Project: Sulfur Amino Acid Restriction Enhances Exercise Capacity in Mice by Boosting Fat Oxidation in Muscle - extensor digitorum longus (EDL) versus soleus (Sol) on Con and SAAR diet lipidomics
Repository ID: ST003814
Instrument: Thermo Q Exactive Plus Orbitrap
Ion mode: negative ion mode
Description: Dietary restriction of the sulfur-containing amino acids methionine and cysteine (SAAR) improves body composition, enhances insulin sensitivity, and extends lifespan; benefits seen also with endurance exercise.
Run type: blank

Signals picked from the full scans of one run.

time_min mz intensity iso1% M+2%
7.05 397.260 6.4e4 - -
7.07 279.160 2.9e5 - -
7.07 295.155 8.5e4 - -
7.10 343.260 9.9e4 - -
7.10 773.528 8.5e4 39 -
7.12 207.139 8.2e5 16 -
7.12 401.302 7.5e5 22 -
7.12 243.197 3.1e5 18 -
7.12 235.134 1.6e5 - -
7.12 253.181 1.5e5 19 -
7.12 307.159 1.0e5 - -
7.12 237.150 8.9e4 - -
7.12 835.429 6.3e4 68 -
7.15 293.176 3.8e6 19 2
7.15 236.106 1.1e6 14 -
7.15 220.147 1.8e5 - -
7.15 375.179 1.4e5 22 -
7.15 458.011 8.1e4 - -
7.15 418.041 7.2e4 - -
7.17 221.155 6.4e5 14 -
7.17 454.018 2.8e5 21 94
7.17 355.249 1.2e5 21 -
7.20 265.148 5.9e6 13 5
7.20 255.197 1.6e6 16 -
7.20 313.239 3.7e5 21 -
7.20 311.223 2.6e5 - -
7.20 350.126 1.1e5 - -
7.20 347.151 1.0e5 - -
7.20 309.154 7.8e4 - -
7.22 297.153 4.1e6 17 5
7.22 379.156 1.4e5 19 -
7.22 235.171 8.0e4 - -
7.22 300.255 7.3e4 - -
7.22 382.131 6.6e4 - -
7.24 327.254 1.3e5 - -
7.27 271.192 2.2e5 18 -
7.27 207.103 1.7e5 13 -
7.27 323.223 7.3e4 - -
7.29 257.212 1.7e5 16 -
7.32 251.166 2.9e5 16 -
7.32 343.249 1.2e5 - -
7.32 369.265 1.1e5 19 -
7.32 431.338 9.1e4 29 -
7.32 427.307 6.8e4 - -
7.34 309.174 1.5e6 15 -
7.34 701.334 2.1e5 50 -
7.34 495.216 9.9e4 31 35
7.34 321.175 9.5e4 - -
7.34 661.384 8.4e4 34 -
7.36 573.331 1.8e5 28 -
7.36 263.129 1.3e5 22 -
7.36 617.358 1.2e5 32 -
7.36 323.169 8.4e4 - -
7.36 275.169 7.1e4 - -
7.36 329.270 6.4e4 - -
7.39 285.207 7.7e5 - -
7.39 279.164 3.7e5 16 -
7.39 325.239 3.5e5 20 -
7.39 529.305 2.4e5 24 -
7.39 489.250 1.3e5 31 -
7.39 357.265 1.2e5 22 -
7.39 450.359 1.0e5 - -
7.39 413.291 7.1e4 - -
7.39 293.140 6.9e4 - -
7.41 353.201 1.2e6 18 4
7.41 397.227 7.9e5 20 -
7.41 441.253 5.0e5 20 -
7.41 485.279 3.7e5 25 -
7.44 311.169 9.3e6 18 5
7.44 421.227 4.4e6 22 3
7.44 249.150 4.7e5 17 -
7.44 393.172 2.9e5 24 -
7.44 503.230 1.1e5 23 -
7.46 287.223 1.4e5 16 -
7.46 286.211 1.3e5 - -
7.46 396.146 1.3e5 20 -
7.46 313.079 1.1e5 22 -
7.46 309.207 7.4e4 23 -
7.46 441.322 7.2e4 - -
7.46 475.175 7.1e4 - -
7.49 761.392 2.1e5 46 13
7.49 299.223 1.9e5 20 -
7.49 391.286 1.4e5 - -
7.49 369.127 1.1e5 21 38
7.49 297.047 9.8e4 - -
7.49 339.254 9.4e4 25 -
7.49 311.344 7.9e4 - -
7.49 459.231 7.8e4 30 -
7.49 337.166 7.5e4 - -
7.49 221.118 6.4e4 - -
7.49 409.296 6.3e4 - -
7.51 335.188 7.6e4 - -
7.56 383.281 2.8e5 22 -
7.56 323.190 1.7e5 19 -
7.58 271.228 4.0e5 18 -
7.58 433.141 2.8e5 28 -
7.58 337.185 7.0e4 - -
7.61 355.286 1.9e5 23 -
7.61 210.077 9.1e4 - -
7.61 543.216 7.1e4 31 30
7.63 283.228 1.3e5 25 -
7.63 367.216 8.5e4 17 -
7.65 293.179 1.7e6 16 5
7.65 277.145 1.9e5 20 -
7.65 353.270 9.9e4 30 -
7.68 325.185 9.0e6 19 4
7.68 429.334 3.3e5 27 -
7.68 407.188 3.0e5 23 -
7.68 257.176 2.1e5 12 -
7.68 397.296 7.1e4 - -
7.68 270.208 7.0e4 - -
7.70 315.254 1.9e5 23 -
7.70 410.162 1.3e5 - -
7.70 383.143 9.3e4 19 37
7.70 489.191 7.9e4 26 -
7.73 388.156 1.1e6 27 4
7.73 407.266 7.6e4 - -
7.75 207.103 1.8e5 16 -
7.78 239.068 1.5e5 - -
7.80 233.155 1.0e6 17 -
7.80 567.297 1.7e5 43 -
7.80 587.266 1.4e5 43 -
7.80 369.301 8.2e4 26 -
7.82 297.244 1.1e6 18 2
7.82 277.181 3.9e5 17 -
7.82 313.182 9.0e4 22 -
7.82 247.171 7.9e4 - -
7.85 337.206 6.4e5 19 -
7.85 385.296 8.7e4 29 -
7.85 285.244 7.2e4 - -
7.87 601.363 6.4e4 - -
7.90 557.337 8.0e4 - -
7.92 339.200 5.9e6 21 4
7.92 381.232 4.7e5 22 5
7.92 513.310 1.3e5 25 -
7.92 424.178 8.3e4 27 -
7.92 399.312 6.3e4 32 -
7.94 327.254 3.4e5 19 -
7.94 425.258 3.3e5 25 -
7.94 374.291 2.7e5 24 -
7.94 553.281 2.3e5 37 -
7.94 469.284 2.2e5 22 -
7.94 421.204 2.1e5 24 -
7.94 430.354 1.3e5 25 -
7.94 397.159 6.8e4 - -
7.94 291.160 6.6e4 - -
7.97 221.155 2.6e5 - -
7.97 367.286 1.9e5 25 -
7.97 634.444 8.0e4 46 -
7.97 296.223 7.6e4 - -
7.97 631.470 6.9e4 58 -
7.97 683.323 6.3e4 42 -
7.99 269.212 8.3e5 18 -
7.99 311.260 2.0e5 21 -
7.99 267.197 1.2e5 18 -
7.99 313.275 7.2e4 - -
8.02 476.338 2.2e5 35 -
8.02 479.313 8.8e4 29 16
8.04 343.170 2.3e5 28 -
8.07 417.211 1.6e5 25 -
8.07 615.297 1.1e5 40 -
8.07 293.213 6.7e4 - -
8.09 341.270 1.2e5 24 -
8.09 519.297 6.9e4 36 -
8.14 425.328 1.3e5 28 -
8.14 743.381 1.1e5 50 14
8.14 521.364 7.6e4 33 -
8.19 353.216 1.3e5 21 -
8.19 397.333 7.4e4 25 -
8.21 321.211 3.5e5 16 5
8.24 325.275 7.1e4 23 -
8.26 236.988 7.1e4 - -
8.31 803.439 7.0e4 64 -
8.34 250.145 1.0e6 15 -
8.36 457.365 2.8e5 28 -
8.41 473.283 4.2e5 28 6
8.41 299.259 4.0e5 21 -
8.41 295.228 3.4e5 21 -
8.41 223.029 2.3e5 - -
8.44 427.343 6.4e4 - -
8.46 365.237 6.4e4 - -
8.49 249.150 2.1e5 16 -
8.49 341.306 6.4e4 - -
8.54 339.291 6.9e5 23 3
8.54 428.338 1.7e5 28 -
8.54 412.343 9.2e4 26 -
8.61 369.301 2.0e5 23 -
8.64 264.161 7.4e4 21 -
8.66 409.333 1.0e5 29 -
8.66 341.270 9.4e4 20 -
8.71 402.323 1.9e5 22 -
8.74 353.307 1.3e5 24 -
8.76 213.186 3.3e5 13 -
8.79 383.317 7.2e4 33 -
8.84 269.213 8.9e5 18 1
8.84 467.375 8.4e4 29 -
8.94 349.242 1.8e5 20 -
8.96 388.156 6.8e4 29 -
9.06 271.228 4.1e5 18 -
9.06 223.029 1.4e5 - -
9.08 485.312 1.8e5 30 -
9.18 225.186 2.2e5 16 -
9.21 485.397 7.7e4 30 -
9.31 755.653 1.1e5 53 19
9.36 219.176 9.9e4 19 -
9.38 775.622 8.0e5 53 15
9.38 381.338 5.3e5 26 3
9.38 751.578 3.0e5 48 34
9.38 778.596 2.7e5 47 13
9.38 299.223 8.1e4 22 -
9.38 875.583 6.6e4 68 22
9.41 461.313 2.0e5 29 -
9.41 411.348 1.6e5 29 -
9.41 427.355 7.6e4 28 -
9.48 451.380 7.2e4 34 -
9.55 299.202 9.5e5 22 2
9.58 433.333 6.7e4 29 -
9.60 395.353 9.7e4 30 -
9.63 487.328 1.1e6 30 5
9.63 463.284 2.5e5 27 31
9.63 490.303 1.9e5 29 -
9.63 430.354 1.8e5 26 -
9.65 425.364 7.1e4 35 -
9.68 239.202 2.8e5 15 -
9.68 313.239 1.0e5 27 -
9.72 427.307 7.6e4 27 -
9.75 465.306 2.4e5 31 -
9.77 389.291 1.1e5 23 -
9.80 227.202 2.4e6 15 1
9.80 309.205 8.5e4 - -
9.85 760.587 1.5e5 47 -
9.87 757.611 2.4e5 51 -
9.87 733.566 1.0e5 - -
9.92 456.370 1.4e5 26 -
9.99 740.292 6.7e4 - -
10.01 739.657 1.5e7 50 13
10.01 742.632 1.1e7 49 13
10.01 715.613 7.0e6 46 36
10.01 839.619 3.2e6 66 37
10.01 725.642 5.0e5 51 11
10.01 793.627 3.1e5 45 14
10.01 821.659 1.9e5 51 -
10.01 837.625 1.6e5 53 -
10.01 842.475 1.2e5 - -
10.01 840.478 1.1e5 59 -
10.01 786.639 1.1e5 - -
10.01 991.811 7.8e4 46 -
10.01 741.979 6.8e4 - -
10.04 683.595 4.1e5 39 -
10.04 811.587 2.3e5 62 -
10.04 299.259 1.9e5 18 -
10.04 679.632 1.4e5 62 -
10.04 783.557 1.1e5 29 -
10.06 301.217 4.9e5 21 -
10.06 686.569 3.3e5 35 -
10.06 779.588 2.7e5 - -
10.06 659.549 2.5e5 47 42
10.06 819.649 1.6e5 58 80
10.06 277.217 1.6e5 15 -
10.06 734.935 1.3e5 - -
10.06 415.306 7.6e4 - -
10.08 759.626 3.9e7 52 14
10.08 813.597 1.1e6 49 16
10.08 699.599 6.9e5 49 19
10.08 857.593 5.1e5 - -
10.08 775.619 2.5e5 54 -
10.08 923.631 2.4e5 48 -
10.08 758.959 2.2e5 56 -
10.08 965.758 2.2e5 59 25
10.08 760.310 2.1e5 - -
10.08 791.612 1.7e5 - -
10.08 997.763 1.5e5 - -
10.08 807.609 1.3e5 - -
10.08 817.583 1.2e5 - -
10.08 834.602 1.1e5 50 -
10.08 793.584 1.1e5 56 68
10.08 481.426 1.1e5 18 -
10.08 787.618 1.0e5 76 -
10.08 387.027 8.5e4 - -
10.08 802.634 7.6e4 - -
10.08 955.841 7.5e4 82 -
10.08 479.410 6.5e4 - -
10.11 762.600 4.0e7 50 14
10.11 735.582 2.4e7 50 37
10.11 745.610 1.4e6 53 14
10.11 789.635 2.5e5 56 -
10.11 760.289 2.4e5 44 -
10.11 790.606 1.2e5 - -
10.11 764.269 1.2e5 - -
10.11 773.605 1.1e5 57 -
10.11 761.950 9.0e4 - -
10.11 993.790 8.6e4 73 -
10.11 425.400 8.2e4 - -
10.11 829.630 7.7e4 - -
10.11 817.630 7.3e4 - -
10.13 859.587 9.7e6 62 23
10.13 831.555 5.8e5 67 22
10.13 761.914 1.8e5 57 -
10.13 758.945 1.6e5 60 -
10.13 780.591 1.5e5 74 41
10.13 941.828 1.3e5 52 -
10.13 736.208 1.2e5 59 39
10.13 511.436 9.8e4 - -
10.13 835.475 9.3e4 - -
10.13 833.478 8.4e4 54 -
10.15 241.217 1.9e6 16 -
10.15 860.447 3.1e5 49 102
10.15 858.597 3.0e5 - -
10.15 806.607 2.3e5 - -
10.15 817.539 1.8e5 82 29
10.15 734.947 1.5e5 - -
10.15 762.929 1.1e5 212 -
10.15 778.592 1.0e5 - -
10.15 998.767 9.9e4 53 -
10.15 805.610 9.1e4 - -
10.15 323.220 8.5e4 - -
10.15 735.941 6.7e4 71 -
10.15 301.987 6.5e4 - -
10.15 818.586 6.4e4 - -
10.18 953.828 1.6e5 67 -
10.18 303.985 6.8e4 - -
10.20 253.217 4.5e6 17 1
10.20 499.364 1.6e5 - -
10.20 335.220 1.1e5 - -
10.20 835.508 7.2e4 - -
10.22 242.176 4.5e5 13 -
10.29 260.816 6.7e4 - -
10.32 423.384 5.1e5 33 -
10.34 453.395 1.9e5 32 -
10.34 713.583 1.0e5 47 -
10.36 327.254 1.8e5 23 -
10.39 757.611 3.1e5 52 -
10.39 733.566 1.3e5 54 -
10.39 761.591 1.0e5 - -
10.41 493.426 6.5e4 34 -
10.44 489.344 6.4e4 - -
10.46 473.306 1.9e5 39 -
10.46 315.833 1.2e5 - -
10.48 279.233 1.8e6 19 2
10.48 341.270 1.1e5 24 -
10.48 317.830 8.8e4 - -
10.48 773.641 8.7e4 55 -
10.58 242.176 6.5e5 15 -
10.58 770.663 1.0e5 50 -
10.58 437.400 9.4e4 31 -
10.58 467.411 8.1e4 26 -
10.60 767.688 1.4e5 56 -
10.60 669.459 1.0e5 46 -
10.65 353.270 8.2e4 22 -
10.68 787.657 9.1e5 52 14
10.68 790.632 5.9e5 50 14
10.68 887.619 2.0e5 66 23
10.68 766.613 9.0e4 - -
10.70 458.385 7.0e4 28 -
10.75 267.233 4.6e5 19 -
10.75 303.233 9.2e4 - -
10.84 417.322 5.3e5 24 4
10.89 613.541 7.1e4 45 -
10.91 255.233 5.0e7 17 1
10.91 337.236 1.5e6 19 2
10.91 416.075 5.6e5 21 80
10.91 955.844 5.3e5 58 23
10.91 419.239 2.4e5 22 -
10.91 511.473 1.8e5 38 -
10.91 420.068 1.4e5 23 -
10.91 533.455 1.4e5 32 -
10.91 501.242 1.1e5 - -
10.91 313.192 1.1e5 - -
10.91 935.876 9.6e4 55 -
10.91 355.158 9.2e4 - -
10.94 219.892 9.5e4 - -
10.94 221.889 7.9e4 - -
10.94 351.221 6.9e4 - -
10.94 460.344 6.7e4 - -
10.94 615.459 6.6e4 - -
10.94 478.082 6.6e4 - -
10.96 255.107 2.5e5 17 -
10.96 762.633 2.0e5 - -
10.96 476.086 9.6e4 - -
11.06 297.280 2.0e5 21 -
11.08 551.338 1.3e5 38 -
11.08 554.313 1.1e5 37 -
11.08 459.327 6.4e4 29 -
11.20 281.249 1.1e7 20 2
11.20 363.252 3.2e5 24 -
11.20 442.090 1.6e5 22 106
11.20 446.084 7.1e4 - -
11.22 261.813 1.0e5 - -
11.32 223.029 1.1e5 - -
11.34 495.442 1.6e5 34 -
11.37 465.431 4.5e5 33 -
11.44 355.286 1.2e5 16 -
11.49 269.249 1.2e6 18 -
11.56 403.264 1.3e5 34 -
11.61 369.301 1.5e5 21 -
11.61 509.458 6.7e4 40 -
11.63 479.447 8.9e4 35 -
11.68 307.265 1.2e5 18 -
11.80 295.264 1.1e5 26 -
11.89 690.962 6.3e4 - -
